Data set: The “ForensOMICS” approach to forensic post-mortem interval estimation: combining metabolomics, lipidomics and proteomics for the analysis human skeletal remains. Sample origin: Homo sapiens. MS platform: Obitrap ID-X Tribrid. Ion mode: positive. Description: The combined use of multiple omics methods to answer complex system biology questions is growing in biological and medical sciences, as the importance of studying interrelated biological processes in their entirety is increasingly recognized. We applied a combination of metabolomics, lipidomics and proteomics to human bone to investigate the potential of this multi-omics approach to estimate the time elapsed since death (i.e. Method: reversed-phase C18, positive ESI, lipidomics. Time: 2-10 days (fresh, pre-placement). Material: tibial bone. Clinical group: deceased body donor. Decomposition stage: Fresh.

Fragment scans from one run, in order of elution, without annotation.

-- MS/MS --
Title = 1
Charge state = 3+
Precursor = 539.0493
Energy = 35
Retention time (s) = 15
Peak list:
134.703 [12]
151.631 [11]
159.736 [14]
173.455 [100]
173.465 [82]
177.112 [34]
205.426 [14]
212.289 [16]
221.138 [24]
229.007 [14]
329.069 [16]
335.125 [17]
523.421 [17]
935.332 [17]
1122.522 [22]
1421.478 [18]

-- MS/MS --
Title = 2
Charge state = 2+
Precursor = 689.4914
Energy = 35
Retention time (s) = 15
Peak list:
129.145 [5]
131.070 [5]
132.844 [5]
133.086 [41]
134.089 [7]
158.015 [5]
169.897 [6]
173.458 [100]
174.089 [6]
177.112 [15]
178.115 [6]
194.118 [5]
196.313 [6]
207.933 [6]
209.285 [5]
221.138 [11]
328.110 [6]
359.461 [6]
670.161 [7]
899.914 [7]
1021.935 [6]
1099.914 [7]
1186.857 [7]

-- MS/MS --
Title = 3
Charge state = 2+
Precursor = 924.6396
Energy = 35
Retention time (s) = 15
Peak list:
154.261 [12]
169.475 [14]
173.461 [100]
177.112 [35]
225.901 [14]
259.895 [13]
273.965 [14]
493.431 [15]
501.040 [16]
544.983 [13]
924.639 [41]
995.550 [14]
1161.903 [15]
1334.958 [14]

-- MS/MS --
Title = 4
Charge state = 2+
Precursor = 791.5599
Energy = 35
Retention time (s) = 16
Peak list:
133.086 [100]
135.102 [6]
137.059 [4]
142.996 [4]
161.117 [6]
170.220 [5]
173.458 [84]
177.112 [58]
182.849 [6]
207.638 [11]
216.315 [5]
220.264 [5]
221.138 [18]
229.651 [6]
283.175 [9]
309.191 [6]
315.541 [6]
336.377 [6]
341.341 [10]
385.368 [6]
421.722 [6]
472.926 [7]
477.669 [8]
517.919 [8]
743.789 [7]
774.559 [8]
783.544 [10]
848.333 [6]
1117.071 [7]
1248.896 [7]
1257.906 [9]
1389.976 [9]

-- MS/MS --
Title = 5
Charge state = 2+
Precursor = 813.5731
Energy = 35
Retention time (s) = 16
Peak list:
161.117 [8]
173.460 [100]
175.096 [12]
177.112 [54]
178.115 [6]
184.073 [8]
199.125 [14]
221.138 [19]
222.141 [7]
229.651 [8]
236.978 [7]
249.360 [6]
280.980 [6]
309.191 [11]
327.202 [7]
341.342 [20]
353.217 [12]
385.369 [9]
480.127 [8]
593.946 [8]
805.560 [21]
813.571 [21]
923.663 [7]
929.673 [8]
960.591 [9]
1014.087 [7]
1096.437 [8]
1136.695 [14]
1169.856 [13]
1181.721 [9]
1212.863 [9]
1213.878 [12]
1257.909 [10]
1300.912 [10]
1345.960 [13]
1525.823 [10]

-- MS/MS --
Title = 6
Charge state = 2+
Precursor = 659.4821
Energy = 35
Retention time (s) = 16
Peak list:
117.091 [15]
131.070 [6]
133.086 [100]
134.089 [10]
173.458 [41]
175.096 [6]
177.112 [47]
178.116 [8]
199.126 [8]
221.138 [19]
265.165 [6]
283.175 [10]
319.620 [4]
341.341 [16]
342.345 [9]
353.218 [5]
354.222 [4]
356.297 [5]
385.369 [6]
386.373 [7]
397.244 [5]
441.270 [5]
740.463 [8]
828.519 [6]
842.825 [5]
940.389 [5]
949.721 [7]
993.750 [7]
1037.769 [8]
1081.806 [5]
1125.829 [7]

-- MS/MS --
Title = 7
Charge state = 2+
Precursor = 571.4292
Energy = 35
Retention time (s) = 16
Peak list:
117.091 [14]
131.070 [6]
133.086 [100]
134.089 [10]
139.762 [5]
155.099 [11]
173.461 [71]
175.096 [7]
177.112 [56]
199.125 [10]
200.007 [5]
221.138 [28]
221.641 [7]
265.162 [6]
281.646 [5]
283.174 [8]
297.315 [6]
341.342 [13]
353.218 [8]
371.228 [7]
372.232 [19]
428.259 [10]
428.764 [6]
503.306 [7]
550.142 [5]
554.434 [24]
562.916 [13]
591.359 [13]
635.383 [16]
652.413 [10]
669.292 [6]
679.411 [9]
723.439 [10]
740.462 [9]
741.476 [7]
905.693 [8]

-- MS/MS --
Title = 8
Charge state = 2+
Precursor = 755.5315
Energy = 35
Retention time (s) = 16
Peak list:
133.086 [100]
147.329 [7]
147.349 [9]
147.359 [17]
147.369 [10]
161.117 [8]
173.454 [12]
173.463 [33]
175.096 [10]
177.112 [45]
199.125 [14]
221.138 [28]
229.652 [8]
243.151 [7]
265.165 [10]
283.176 [9]
309.191 [15]
310.806 [7]
313.310 [22]
341.777 [8]
353.217 [9]
357.336 [17]
363.167 [7]
747.018 [10]
747.517 [11]
755.529 [23]
811.492 [7]
872.540 [8]
960.585 [12]
997.043 [8]
1048.650 [10]
1097.798 [7]
1140.820 [8]
1141.825 [8]
1229.875 [11]
1273.902 [7]

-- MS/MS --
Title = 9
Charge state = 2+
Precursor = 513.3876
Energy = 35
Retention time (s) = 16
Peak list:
102.067 [6]
117.091 [5]
133.086 [100]
134.089 [10]
155.099 [7]
173.462 [32]
175.096 [6]
177.112 [51]
199.125 [9]
199.628 [5]
221.139 [24]
236.229 [5]
239.149 [5]
253.672 [5]
283.176 [14]
309.191 [5]
313.310 [6]
327.202 [27]
328.205 [23]
384.237 [14]
384.739 [10]
392.750 [7]
393.942 [5]
426.798 [6]
489.807 [11]
496.393 [20]
503.306 [6]
547.332 [11]
591.359 [7]
608.383 [9]
635.385 [17]
636.389 [7]
679.412 [7]
738.314 [5]
788.614 [6]
876.667 [6]

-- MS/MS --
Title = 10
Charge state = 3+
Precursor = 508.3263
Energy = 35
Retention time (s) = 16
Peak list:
133.086 [93]
167.492 [10]
173.461 [100]
177.112 [47]
221.138 [30]
233.955 [10]
247.550 [11]
269.513 [12]
283.175 [16]
338.942 [11]
383.204 [11]
383.493 [12]
465.902 [12]
484.825 [11]
491.430 [54]
540.515 [12]
542.164 [14]
600.539 [12]
775.395 [11]

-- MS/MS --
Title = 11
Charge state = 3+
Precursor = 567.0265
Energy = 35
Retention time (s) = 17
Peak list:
164.022 [11]
164.413 [11]
173.453 [20]
173.462 [100]
177.112 [35]
191.381 [10]
198.755 [10]
199.125 [20]
202.434 [11]
221.138 [48]
226.951 [31]
229.625 [11]
243.150 [12]
265.166 [20]
271.248 [11]
294.878 [34]
325.560 [11]
360.121 [12]
362.867 [46]
410.093 [11]
414.486 [14]
430.855 [15]
436.233 [13]
490.408 [12]
495.958 [11]
1079.516 [13]

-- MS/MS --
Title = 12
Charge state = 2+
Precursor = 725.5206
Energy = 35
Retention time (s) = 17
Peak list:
129.103 [5]
131.070 [6]
133.086 [100]
134.089 [9]
150.678 [5]
171.158 [6]
173.455 [41]
173.464 [45]
175.096 [6]
177.112 [51]
221.139 [22]
226.796 [7]
265.165 [15]
280.209 [7]
309.191 [8]
329.017 [6]
341.343 [18]
381.611 [7]
385.370 [11]
441.272 [9]
502.196 [8]
553.642 [8]
725.521 [13]
872.540 [7]
916.568 [13]
960.600 [7]
1004.616 [8]
1036.765 [10]
1124.818 [9]
1168.851 [11]
1257.911 [10]

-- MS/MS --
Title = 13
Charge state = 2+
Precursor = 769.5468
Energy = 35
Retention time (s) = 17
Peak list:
131.070 [8]
133.086 [100]
134.089 [7]
157.162 [5]
163.709 [5]
173.455 [34]
173.465 [27]
175.097 [6]
177.112 [47]
199.125 [7]
221.138 [26]
243.151 [7]
251.664 [10]
265.165 [9]
283.176 [5]
295.617 [5]
309.190 [6]
327.202 [6]
341.342 [14]
353.217 [10]
356.950 [5]
377.807 [7]
385.368 [14]
389.513 [5]
390.120 [5]
761.533 [10]
769.547 [18]
811.496 [6]
872.552 [6]
917.570 [7]
1040.568 [6]
1124.823 [7]
1125.833 [6]
1256.914 [5]
1300.929 [6]
1301.924 [7]

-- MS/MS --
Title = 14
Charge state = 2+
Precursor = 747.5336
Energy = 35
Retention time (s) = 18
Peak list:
131.070 [7]
133.086 [100]
133.600 [6]
134.089 [20]
135.661 [6]
160.029 [7]
173.455 [63]
173.464 [68]
177.112 [51]
178.115 [10]
184.050 [7]
199.125 [13]
199.628 [9]
221.138 [25]
222.142 [9]
227.226 [9]
253.429 [7]
256.375 [7]
283.175 [10]
300.761 [8]
341.342 [12]
645.188 [9]
740.022 [12]
740.527 [11]
749.037 [13]
749.539 [24]
975.801 [8]
1065.639 [8]
1257.896 [8]
1258.911 [12]

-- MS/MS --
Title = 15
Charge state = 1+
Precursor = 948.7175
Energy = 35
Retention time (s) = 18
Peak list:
95.087 [15]
133.086 [100]
144.071 [26]
177.112 [41]
195.237 [28]
214.806 [30]
242.053 [24]
426.758 [39]
645.172 [39]
717.455 [36]
932.697 [33]

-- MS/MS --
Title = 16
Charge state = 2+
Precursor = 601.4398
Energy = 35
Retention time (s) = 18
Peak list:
111.002 [4]
113.323 [5]
117.091 [13]
129.477 [5]
131.070 [6]
133.086 [100]
134.089 [14]
147.101 [6]
148.776 [6]
154.220 [6]
158.531 [6]
173.454 [26]
173.464 [47]
177.112 [44]
177.614 [6]
178.116 [12]
199.126 [6]
221.139 [17]
239.149 [9]
308.555 [7]
413.177 [7]
569.924 [8]
593.433 [8]
593.928 [7]
623.690 [7]
682.403 [8]
712.206 [7]
744.968 [9]
827.881 [8]
873.540 [11]
1127.119 [8]

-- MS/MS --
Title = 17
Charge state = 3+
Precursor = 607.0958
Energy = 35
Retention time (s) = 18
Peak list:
152.526 [7]
160.648 [10]
173.116 [8]
173.461 [100]
177.113 [45]
199.126 [14]
208.644 [8]
221.139 [32]
228.209 [9]
231.879 [9]
281.141 [11]
304.457 [8]
341.342 [14]
368.976 [9]
380.232 [10]
385.371 [12]
386.905 [10]
446.405 [12]
664.311 [10]
760.477 [10]
844.145 [11]
870.493 [10]
956.684 [11]
1151.818 [14]
1168.849 [46]
1169.860 [13]

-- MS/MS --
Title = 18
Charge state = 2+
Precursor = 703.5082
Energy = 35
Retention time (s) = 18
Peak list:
124.081 [5]
131.070 [5]
133.086 [100]
134.089 [9]
155.099 [6]
161.117 [5]
173.458 [46]
177.112 [58]
199.125 [15]
221.138 [29]
243.151 [6]
283.175 [10]
309.190 [10]
341.342 [14]
353.217 [9]
371.228 [5]
385.369 [11]
686.512 [9]
695.496 [10]
767.466 [8]
784.484 [6]
828.516 [8]
853.627 [5]
872.538 [9]
899.538 [6]
916.566 [8]
917.569 [5]
960.595 [6]
992.739 [7]
1004.621 [7]
1036.775 [6]
1080.802 [5]
1124.818 [5]
1125.829 [13]
1168.852 [6]
1213.875 [6]

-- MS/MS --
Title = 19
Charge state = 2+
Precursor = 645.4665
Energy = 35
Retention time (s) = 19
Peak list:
117.091 [13]
131.070 [5]
133.086 [100]
134.089 [10]
155.099 [6]
161.117 [5]
173.454 [20]
173.464 [40]
177.112 [46]
199.125 [15]
199.627 [6]
221.138 [28]
222.074 [6]
243.151 [10]
251.664 [5]
269.284 [6]
283.175 [8]
286.382 [5]
309.191 [6]
313.310 [12]
314.313 [7]
327.202 [7]
327.485 [6]
353.219 [7]
357.338 [11]
423.792 [5]
424.028 [6]
460.286 [6]
628.475 [6]
636.952 [12]
679.410 [7]
811.492 [9]
872.544 [9]
964.713 [7]
1053.767 [11]
1261.092 [6]

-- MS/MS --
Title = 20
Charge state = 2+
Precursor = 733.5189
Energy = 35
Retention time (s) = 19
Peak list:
131.070 [8]
133.086 [100]
134.089 [4]
141.673 [4]
166.645 [5]
171.284 [5]
173.454 [18]
173.464 [39]
177.112 [54]
183.117 [5]
199.125 [14]
221.138 [17]
243.151 [10]
245.961 [5]
265.164 [10]
283.175 [11]
313.311 [11]
327.201 [7]
337.123 [5]
357.336 [15]
517.745 [6]
547.332 [7]
586.206 [6]
725.506 [12]
756.646 [6]
916.548 [5]
1004.617 [8]
1008.731 [6]
1092.687 [7]
1096.788 [8]
1228.870 [7]
1258.902 [6]
1304.662 [6]

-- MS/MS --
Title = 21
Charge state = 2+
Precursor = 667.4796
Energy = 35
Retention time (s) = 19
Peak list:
131.070 [8]
133.086 [100]
134.089 [8]
146.093 [4]
162.666 [4]
173.455 [25]
173.464 [29]
177.112 [50]
193.447 [4]
199.125 [9]
221.138 [25]
251.665 [8]
265.164 [7]
283.175 [7]
309.190 [7]
313.311 [10]
324.163 [5]
357.337 [8]
549.218 [6]
659.469 [10]
785.289 [5]
828.516 [8]
964.713 [10]
1009.746 [9]
1096.792 [6]
1101.746 [7]
1122.573 [6]

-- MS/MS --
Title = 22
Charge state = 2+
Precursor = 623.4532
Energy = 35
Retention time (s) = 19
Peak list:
117.091 [12]
133.086 [100]
134.089 [7]
155.099 [6]
173.453 [7]
173.462 [40]
177.112 [42]
199.125 [11]
199.627 [7]
207.638 [7]
221.138 [35]
243.151 [8]
257.232 [5]
265.164 [5]
266.169 [5]
283.175 [6]
309.191 [9]
313.309 [15]
353.218 [7]
357.337 [8]
494.302 [7]
614.939 [6]
615.442 [8]
740.459 [7]
784.487 [8]
811.490 [6]
812.650 [6]
872.539 [7]
912.084 [6]
920.686 [10]
964.715 [11]
1008.736 [11]
1009.750 [6]
1052.767 [6]
1053.767 [7]
1097.787 [6]

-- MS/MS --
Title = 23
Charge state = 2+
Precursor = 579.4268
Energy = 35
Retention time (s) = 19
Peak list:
117.091 [10]
133.086 [100]
134.089 [9]
147.351 [6]
147.361 [11]
147.371 [6]
173.461 [26]
177.112 [47]
178.116 [7]
199.125 [17]
221.138 [34]
243.151 [10]
265.165 [9]
283.175 [10]
309.191 [7]
313.310 [11]
353.217 [5]
357.337 [12]
450.275 [9]
458.789 [7]
591.361 [7]
635.389 [8]
679.410 [8]
680.414 [6]
696.440 [8]
740.464 [11]
767.464 [7]
784.491 [8]
788.605 [5]
828.513 [8]
877.662 [8]
920.685 [9]
921.691 [6]
964.708 [8]
965.727 [6]
1009.748 [6]

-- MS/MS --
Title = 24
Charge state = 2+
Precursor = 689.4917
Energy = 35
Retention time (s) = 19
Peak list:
124.080 [10]
126.676 [6]
133.086 [100]
134.049 [7]
134.089 [6]
135.588 [5]
137.205 [7]
157.086 [6]
173.457 [86]
173.466 [23]
177.112 [36]
184.501 [6]
199.628 [12]
221.138 [17]
221.640 [9]
223.142 [7]
243.151 [13]
254.807 [8]
283.175 [10]
285.515 [8]
353.216 [9]
681.978 [12]
918.578 [13]
1056.534 [8]
1142.814 [12]
1261.108 [9]

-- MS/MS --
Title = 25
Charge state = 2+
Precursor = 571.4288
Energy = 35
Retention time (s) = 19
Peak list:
110.007 [6]
117.189 [7]
118.557 [7]
120.138 [7]
120.742 [8]
121.966 [6]
125.534 [7]
133.086 [72]
134.089 [29]
150.238 [10]
155.451 [8]
164.920 [28]
173.454 [30]
173.463 [100]
177.112 [29]
178.116 [11]
181.199 [9]
182.469 [8]
190.687 [11]
194.969 [10]
232.907 [28]
235.323 [10]
300.895 [17]
368.822 [16]
436.810 [23]
555.435 [20]
563.919 [19]
573.362 [16]
1056.905 [12]
1058.136 [11]
1121.010 [12]

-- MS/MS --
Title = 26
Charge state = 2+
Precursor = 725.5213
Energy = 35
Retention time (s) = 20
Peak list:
124.725 [4]
133.086 [100]
135.697 [5]
173.454 [20]
173.463 [56]
177.112 [39]
199.125 [9]
209.013 [5]
221.138 [22]
229.651 [6]
243.152 [6]
251.664 [6]
265.163 [7]
309.190 [12]
341.341 [14]
353.216 [8]
369.293 [7]
469.370 [6]
742.067 [7]
784.499 [7]
828.514 [7]
918.916 [6]
1036.774 [6]
1081.799 [9]
1212.872 [8]

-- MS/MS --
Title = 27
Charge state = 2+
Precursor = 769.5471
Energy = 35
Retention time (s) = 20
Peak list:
133.086 [98]
134.089 [7]
140.901 [5]
143.969 [6]
149.370 [5]
162.315 [6]
170.644 [6]
173.307 [6]
173.458 [100]
177.112 [58]
199.125 [10]
207.638 [11]
221.138 [32]
226.904 [7]
249.425 [7]
253.192 [7]
265.164 [8]
341.341 [8]
342.346 [9]
355.305 [8]
385.367 [10]
397.242 [9]
470.578 [8]
769.545 [26]
896.326 [8]
958.113 [8]
1004.624 [9]
1124.820 [11]
1169.850 [10]
1256.894 [8]
1257.898 [8]

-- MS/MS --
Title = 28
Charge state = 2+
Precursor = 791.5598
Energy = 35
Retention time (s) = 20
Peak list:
133.086 [100]
145.555 [5]
161.117 [7]
173.460 [93]
177.112 [62]
199.126 [9]
221.138 [26]
225.169 [6]
233.834 [6]
235.132 [5]
243.150 [7]
252.367 [6]
254.391 [6]
265.164 [11]
270.316 [6]
309.190 [9]
341.341 [17]
353.217 [13]
385.368 [10]
397.245 [9]
448.264 [6]
567.305 [6]
640.167 [8]
774.556 [10]
783.548 [15]
791.569 [40]
1004.621 [10]
1168.845 [7]
1180.719 [7]
1361.535 [7]

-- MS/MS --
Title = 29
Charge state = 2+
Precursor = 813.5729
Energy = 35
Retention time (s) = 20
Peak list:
159.101 [10]
173.454 [29]
173.463 [91]
175.096 [17]
177.112 [100]
199.125 [19]
221.138 [49]
229.652 [9]
239.149 [10]
243.151 [24]
265.165 [21]
283.175 [20]
297.316 [13]
336.685 [11]
341.342 [30]
353.217 [16]
385.369 [32]
387.440 [10]
397.243 [14]
439.993 [10]
482.387 [9]
506.602 [9]
805.560 [24]
813.572 [32]
816.281 [11]
916.566 [12]
960.603 [10]
1048.645 [13]
1092.677 [12]
1169.854 [21]
1224.746 [11]
1256.901 [12]
1257.913 [13]
1300.927 [11]
1301.946 [14]
1551.902 [11]

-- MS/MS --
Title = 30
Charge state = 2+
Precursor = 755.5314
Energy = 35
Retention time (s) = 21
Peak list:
131.070 [6]
133.086 [100]
173.457 [59]
175.096 [9]
177.112 [50]
199.125 [8]
207.638 [5]
221.138 [22]
228.265 [5]
251.665 [6]
265.165 [6]
277.936 [5]
283.174 [8]
289.238 [6]
313.310 [18]
319.764 [8]
353.217 [6]
357.337 [13]
397.244 [7]
461.431 [5]
485.298 [6]
747.517 [14]
755.530 [23]
839.085 [5]
960.596 [8]
987.588 [6]
1005.625 [8]
1096.803 [6]
1137.709 [6]
1141.818 [8]
1184.837 [8]
1185.839 [8]
1229.869 [6]
1253.591 [6]
1272.901 [10]
1317.919 [6]

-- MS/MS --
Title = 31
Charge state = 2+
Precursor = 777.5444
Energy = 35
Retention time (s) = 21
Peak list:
131.070 [13]
133.086 [100]
134.089 [10]
147.338 [9]
147.348 [8]
147.358 [20]
147.368 [10]
147.376 [6]
147.387 [6]
149.969 [6]
155.099 [6]
161.117 [6]
173.461 [44]
177.112 [40]
178.115 [6]
221.138 [29]
221.819 [8]
221.832 [6]
245.188 [6]
251.666 [7]
265.164 [8]
266.170 [6]
283.176 [9]
291.640 [6]
309.191 [8]
313.310 [12]
328.413 [6]
353.217 [9]
357.337 [13]
429.588 [6]
638.165 [7]
760.550 [10]
1048.652 [8]
1157.046 [7]
1185.836 [9]
1317.928 [10]

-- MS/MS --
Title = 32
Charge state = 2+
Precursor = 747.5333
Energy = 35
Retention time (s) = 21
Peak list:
133.086 [100]
149.063 [8]
156.022 [7]
161.117 [10]
163.605 [7]
173.454 [31]
173.464 [47]
177.112 [63]
199.125 [14]
216.130 [8]
221.138 [38]
229.652 [11]
243.152 [10]
258.984 [9]
265.164 [21]
303.321 [11]
339.081 [9]
341.342 [15]
353.125 [9]
353.217 [19]
385.368 [11]
397.244 [12]
544.794 [10]
723.439 [11]
730.544 [18]
739.519 [16]
829.514 [11]
847.407 [11]
960.590 [14]
1004.625 [11]
1056.955 [10]
1092.664 [9]
1124.827 [10]
1168.844 [10]
1256.905 [12]
1257.895 [11]

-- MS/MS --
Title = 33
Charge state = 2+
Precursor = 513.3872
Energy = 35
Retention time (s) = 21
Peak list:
117.091 [7]
124.080 [5]
131.070 [7]
133.086 [100]
134.089 [6]
155.099 [5]
173.458 [39]
177.112 [53]
178.115 [6]
199.125 [15]
221.138 [26]
269.284 [5]
283.174 [7]
309.191 [7]
313.311 [7]
327.202 [20]
328.205 [27]
336.803 [8]
353.218 [5]
363.790 [8]
384.236 [14]
384.737 [8]
393.937 [6]
408.786 [9]
426.797 [9]
471.797 [14]
489.806 [6]
496.392 [20]
503.306 [5]
504.874 [6]
547.329 [7]
591.360 [7]
635.384 [11]
673.947 [5]
716.213 [5]
780.798 [5]

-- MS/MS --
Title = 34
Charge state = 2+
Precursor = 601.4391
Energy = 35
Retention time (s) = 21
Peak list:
110.762 [6]
117.091 [11]
132.871 [6]
133.086 [100]
134.089 [15]
137.144 [7]
144.604 [6]
173.456 [51]
173.465 [21]
177.112 [40]
189.968 [8]
193.614 [7]
199.125 [12]
199.627 [9]
200.064 [8]
221.138 [24]
221.640 [15]
222.141 [8]
308.544 [8]
313.310 [12]
355.907 [10]
361.598 [10]
472.789 [10]
499.452 [8]
523.373 [10]
532.004 [9]
628.753 [9]
696.440 [12]
740.464 [10]
785.492 [12]
1009.745 [15]

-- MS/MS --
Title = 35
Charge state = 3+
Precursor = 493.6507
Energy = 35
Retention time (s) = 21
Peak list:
126.250 [10]
127.151 [9]
130.597 [9]
133.086 [100]
147.306 [12]
147.332 [18]
147.343 [11]
147.353 [29]
147.363 [39]
147.372 [18]
147.381 [17]
155.099 [11]
159.681 [10]
163.182 [10]
173.456 [65]
173.466 [29]
177.112 [53]
181.908 [12]
199.125 [13]
211.006 [11]
221.138 [19]
249.636 [13]
283.175 [15]
288.923 [19]
433.091 [13]
747.793 [15]
820.631 [13]

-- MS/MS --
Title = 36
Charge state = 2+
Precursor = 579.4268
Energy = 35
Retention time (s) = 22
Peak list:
117.091 [9]
124.080 [6]
131.070 [7]
133.086 [100]
134.089 [7]
173.453 [5]
173.462 [29]
175.096 [7]
177.112 [43]
199.125 [9]
207.638 [5]
221.138 [24]
229.652 [5]
239.149 [5]
243.151 [12]
283.175 [11]
309.191 [6]
313.310 [11]
327.202 [5]
353.218 [7]
357.337 [12]
450.274 [7]
570.912 [6]
571.410 [6]
608.384 [5]
679.409 [7]
696.436 [8]
723.437 [6]
740.464 [5]
767.468 [6]
784.490 [10]
828.513 [6]
832.635 [6]
877.657 [6]
920.684 [6]
964.716 [6]

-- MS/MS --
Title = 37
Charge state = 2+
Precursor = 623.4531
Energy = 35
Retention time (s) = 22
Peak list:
117.091 [15]
131.070 [5]
133.086 [100]
134.089 [9]
146.094 [5]
173.457 [36]
173.466 [9]
177.112 [44]
178.115 [5]
199.125 [11]
199.627 [8]
221.138 [27]
221.641 [8]
222.142 [5]
243.151 [7]
243.653 [5]
265.164 [6]
279.063 [5]
283.175 [6]
309.190 [7]
313.310 [10]
314.313 [7]
353.217 [6]
357.337 [9]
358.340 [6]
615.440 [9]
697.436 [7]
785.496 [7]
917.573 [7]
921.696 [5]
965.716 [9]
966.717 [6]
1009.737 [6]
1010.745 [5]
1053.775 [6]
1161.919 [5]

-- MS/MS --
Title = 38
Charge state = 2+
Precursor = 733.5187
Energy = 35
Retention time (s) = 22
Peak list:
130.505 [7]
131.070 [13]
133.086 [100]
134.089 [15]
146.268 [8]
150.122 [8]
150.235 [10]
153.519 [8]
161.241 [8]
173.458 [80]
177.112 [41]
199.125 [13]
221.138 [33]
247.133 [10]
255.348 [10]
256.294 [9]
268.887 [10]
284.283 [10]
313.311 [14]
314.314 [17]
352.074 [9]
391.028 [11]
632.690 [10]
743.658 [10]
841.361 [10]
1390.886 [11]
1406.019 [12]
1444.928 [12]

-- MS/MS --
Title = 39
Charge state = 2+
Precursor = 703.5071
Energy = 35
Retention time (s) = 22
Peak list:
123.442 [8]
124.416 [9]
133.086 [94]
135.330 [9]
141.571 [10]
142.232 [10]
173.457 [100]
173.466 [23]
175.781 [11]
177.112 [44]
190.360 [12]
194.101 [11]
203.854 [11]
206.977 [11]
221.138 [18]
337.237 [13]
340.102 [15]
341.341 [15]
441.573 [12]
1248.469 [15]

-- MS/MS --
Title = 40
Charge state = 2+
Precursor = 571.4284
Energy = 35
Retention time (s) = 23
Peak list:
114.778 [8]
117.916 [7]
120.705 [7]
131.070 [9]
131.506 [9]
133.086 [100]
153.837 [9]
169.149 [10]
173.455 [61]
173.465 [55]
174.652 [10]
176.602 [9]
177.105 [11]
177.112 [56]
185.391 [10]
191.384 [11]
199.125 [13]
221.138 [24]
221.640 [13]
247.662 [13]
265.164 [13]
403.548 [13]
444.621 [12]
554.433 [20]
557.428 [14]
716.048 [12]
853.156 [14]
963.659 [13]
1074.699 [15]
